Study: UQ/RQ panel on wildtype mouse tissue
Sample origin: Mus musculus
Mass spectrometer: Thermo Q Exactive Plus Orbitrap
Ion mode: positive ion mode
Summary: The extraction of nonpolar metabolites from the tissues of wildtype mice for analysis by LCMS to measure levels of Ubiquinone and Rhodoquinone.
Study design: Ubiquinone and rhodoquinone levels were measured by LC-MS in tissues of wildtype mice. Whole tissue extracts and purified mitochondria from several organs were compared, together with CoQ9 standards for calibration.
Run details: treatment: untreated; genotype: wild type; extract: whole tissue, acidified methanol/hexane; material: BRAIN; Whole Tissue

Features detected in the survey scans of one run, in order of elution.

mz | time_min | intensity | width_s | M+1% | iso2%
632.630 | 9.74 | 2.2e4 | 11 | - | -
863.980 | 9.74 | 2.2e4 | 1 | - | -
856.966 | 9.74 | 2.1e4 | 2 | - | -
730.414 | 9.74 | 1.6e4 | 5 | - | -
892.489 | 9.74 | 5.5e4 | 2 | - | -
877.951 | 9.74 | 5.2e4 | 3 | 71 | -
950.297 | 9.74 | 4.3e4 | 1 | - | -
747.497 | 9.74 | 3.7e4 | 3 | - | -
876.484 | 9.74 | 3.5e4 | 2 | - | -
967.386 | 9.74 | 3.0e4 | 3 | 93 | -
857.959 | 9.74 | 2.8e4 | 2 | - | -
862.975 | 9.74 | 2.3e4 | 2 | - | -
934.950 | 9.74 | 2.0e4 | 2 | - | -
616.794 | 9.74 | 1.6e4 | 1 | - | -
732.548 | 9.74 | 1.5e4 | 2 | - | -
889.456 | 9.75 | 3.0e4 | 2 | - | -
852.948 | 9.75 | 2.7e4 | 1 | - | -
851.957 | 9.75 | 2.3e4 | 1 | - | -
888.988 | 9.75 | 1.9e4 | 2 | - | -
865.974 | 9.75 | 1.6e4 | 1 | - | -
937.441 | 9.75 | 5.3e4 | 1 | - | -
820.932 | 9.75 | 4.1e4 | 2 | - | -
835.457 | 9.75 | 3.4e4 | 4 | - | -
840.903 | 9.75 | 3.4e4 | 4 | 50 | -
778.529 | 9.75 | 2.4e4 | 2 | - | -
962.360 | 9.75 | 2.1e4 | 2 | - | -
605.421 | 9.75 | 2.0e4 | 3 | - | -
656.391 | 9.75 | 1.7e4 | 1 | - | -
829.468 | 9.75 | 5.0e4 | 2 | - | -
805.471 | 9.75 | 4.5e4 | 1 | - | -
801.695 | 9.75 | 4.0e4 | 1 | - | -
951.394 | 9.75 | 3.5e4 | 3 | - | -
621.203 | 9.75 | 3.5e4 | 2 | 51 | -
902.762 | 9.75 | 2.5e4 | 7 | - | -
778.396 | 9.75 | 2.0e4 | 3 | - | -
952.556 | 9.75 | 1.9e4 | 1 | - | -
610.624 | 9.75 | 1.6e4 | 2 | - | -
821.956 | 9.75 | 5.1e4 | 2 | - | -
818.586 | 9.75 | 5.1e4 | 6 | 50 | -
874.475 | 9.75 | 4.3e4 | 4 | - | -
838.937 | 9.75 | 4.0e4 | 2 | 103 | -
877.932 | 9.75 | 3.7e4 | 1 | - | -
775.526 | 9.75 | 3.3e4 | 2 | - | -
881.958 | 9.75 | 3.0e4 | 2 | - | -
842.990 | 9.75 | 3.0e4 | 2 | - | -
800.666 | 9.75 | 2.9e4 | 2 | - | -
808.011 | 9.75 | 2.6e4 | 1 | - | -
870.950 | 9.75 | 2.0e4 | 2 | - | -
618.189 | 9.75 | 2.0e4 | 2 | - | -
830.500 | 9.76 | 5.8e4 | 2 | - | -
806.586 | 9.76 | 5.6e4 | 4 | - | -
917.459 | 9.76 | 4.8e4 | 2 | - | -
819.436 | 9.76 | 3.8e4 | 1 | - | -
907.464 | 9.76 | 3.5e4 | 5 | - | -
673.867 | 9.76 | 3.0e4 | 2 | 78 | -
701.542 | 9.76 | 2.8e4 | 9 | - | -
833.970 | 9.76 | 2.6e4 | 4 | 83 | -
903.495 | 9.76 | 2.6e4 | 1 | - | -
664.368 | 9.76 | 2.6e4 | 2 | - | -
641.361 | 9.76 | 2.6e4 | 3 | - | -
893.985 | 9.76 | 2.4e4 | 1 | - | -
844.993 | 9.76 | 2.2e4 | 1 | - | -
877.447 | 9.76 | 5.0e4 | 2 | - | -
844.455 | 9.76 | 3.9e4 | 4 | - | -
631.630 | 9.76 | 3.0e4 | 2 | - | -
901.478 | 9.76 | 2.8e4 | 2 | - | -
822.629 | 9.76 | 2.3e4 | 5 | 90 | -
977.376 | 9.76 | 2.1e4 | 1 | - | -
847.968 | 9.76 | 1.9e4 | 1 | - | -
799.543 | 9.76 | 1.7e4 | 1 | - | -
720.322 | 9.76 | 1.6e4 | 1 | - | -
759.577 | 9.76 | 4.3e4 | 7 | - | -
736.583 | 9.76 | 4.3e4 | 4 | - | -
647.500 | 9.76 | 2.6e4 | 7 | - | -
802.680 | 9.76 | 2.6e4 | 13 | - | -
863.969 | 9.76 | 2.5e4 | 2 | - | -
715.512 | 9.76 | 2.5e4 | 9 | - | -
781.537 | 9.76 | 1.6e4 | 1 | - | -
672.513 | 9.76 | 1.6e4 | 6 | - | -
636.393 | 9.76 | 1.5e4 | 2 | - | -
801.687 | 9.76 | 5.3e4 | 15 | - | -
929.780 | 9.76 | 4.5e4 | 6 | - | -
775.503 | 9.76 | 3.8e4 | 1 | 92 | -
826.458 | 9.76 | 2.8e4 | 3 | - | -
900.755 | 9.76 | 2.5e4 | 6 | - | -
600.496 | 9.76 | 2.2e4 | 1 | - | -
662.375 | 9.76 | 1.8e4 | 1 | - | -
652.389 | 9.76 | 1.6e4 | 4 | - | -
808.547 | 9.77 | 5.2e4 | 4 | - | -
753.524 | 9.77 | 5.0e4 | 7 | - | -
798.527 | 9.77 | 3.1e4 | 7 | - | -
811.960 | 9.77 | 2.6e4 | 3 | - | -
908.479 | 9.77 | 2.6e4 | 1 | - | -
644.495 | 9.77 | 2.2e4 | 5 | - | -
875.985 | 9.77 | 2.0e4 | 1 | - | -
702.535 | 9.77 | 1.8e4 | 5 | - | -
664.886 | 9.77 | 1.5e4 | 2 | - | -
714.510 | 9.77 | 5.5e4 | 6 | - | -
939.435 | 9.77 | 5.0e4 | 2 | - | -
744.590 | 9.77 | 4.9e4 | 7 | 51 | -
